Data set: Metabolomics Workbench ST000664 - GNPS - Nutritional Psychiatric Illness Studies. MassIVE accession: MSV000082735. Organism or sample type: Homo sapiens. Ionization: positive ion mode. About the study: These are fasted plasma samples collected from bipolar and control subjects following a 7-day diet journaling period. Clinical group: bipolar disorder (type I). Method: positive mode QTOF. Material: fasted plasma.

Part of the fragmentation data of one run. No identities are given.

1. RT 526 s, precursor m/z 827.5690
(827.569,99.72)
(809.674,8.10)
(769.597,5.79)
(768.597,11.42)
(768.568,5.26)
(767.625,6.23)
(767.532,5.26)
(765.569,5.25)
(723.507,5.10)
(633.542,100.00)
(217.018,47.20)
(184.073,29.49)

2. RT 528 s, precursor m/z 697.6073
(697.608,100.00)
(680.595,3.35)
(680.566,9.88)
(658.609,16.76)
(582.547,6.02)
(580.528,5.89)
(370.356,72.17)
(369.352,45.70)
(312.229,3.77)
(311.221,8.29)
(294.215,4.34)
(293.218,9.05)
(135.117,3.00)
(100.111,3.73)
(59.063,16.38)

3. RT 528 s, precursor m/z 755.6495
(755.648,100.00)
(753.245,3.23)
(738.669,5.33)
(738.633,4.27)
(738.583,3.20)
(696.510,3.11)
(695.514,63.48)
(668.634,5.07)
(648.557,3.00)
(635.503,12.37)
(635.480,3.96)
(510.458,2.66)
(323.229,4.23)
(313.201,2.78)
(59.063,6.85)

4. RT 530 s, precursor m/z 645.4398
(645.442,100.00)
(628.586,5.14)
(610.576,96.63)
(609.579,4.63)
(608.566,5.93)
(607.563,7.94)
(344.313,16.93)
(343.312,46.22)
(342.306,45.48)
(341.306,21.29)

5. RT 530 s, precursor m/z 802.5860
(802.593,20.70)
(785.549,11.94)
(483.388,19.84)
(427.249,100.00)
(359.314,74.61)
(341.304,50.73)
(267.267,9.17)
(184.074,13.88)

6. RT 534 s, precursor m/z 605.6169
(412.060,36.69)
(412.041,22.02)
(411.039,51.28)
(279.131,12.08)
(236.275,5.56)
(218.016,26.68)
(217.024,56.68)
(217.014,100.00)

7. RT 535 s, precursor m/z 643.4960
(626.576,6.32)
(610.558,10.25)
(610.369,27.00)
(610.180,17.98)
(610.013,4.74)
(609.969,8.82)
(609.631,4.62)
(609.603,11.65)
(608.563,100.00)
(607.563,23.85)
(606.623,7.25)
(342.307,45.39)
(341.304,46.63)
(268.272,4.50)
(267.268,5.29)

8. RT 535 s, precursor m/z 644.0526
(626.577,4.36)
(609.572,56.54)
(608.565,100.00)
(607.564,6.69)
(343.311,5.02)
(342.308,44.36)
(341.305,38.94)

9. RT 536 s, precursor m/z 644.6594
(627.582,4.65)
(611.188,8.42)
(610.976,4.65)
(609.568,100.00)
(608.569,10.14)
(607.567,11.02)
(343.312,21.50)
(342.308,28.10)
(341.305,17.53)

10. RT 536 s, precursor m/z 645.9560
(610.573,100.00)
(609.570,5.01)
(608.568,8.76)
(344.315,5.75)
(343.311,11.41)
(342.309,10.06)

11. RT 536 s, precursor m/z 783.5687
(783.572,13.90)
(724.549,5.71)
(723.543,100.00)
(663.519,33.50)
(323.225,14.90)

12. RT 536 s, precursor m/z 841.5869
(841.584,75.39)
(647.555,100.00)
(217.018,55.22)
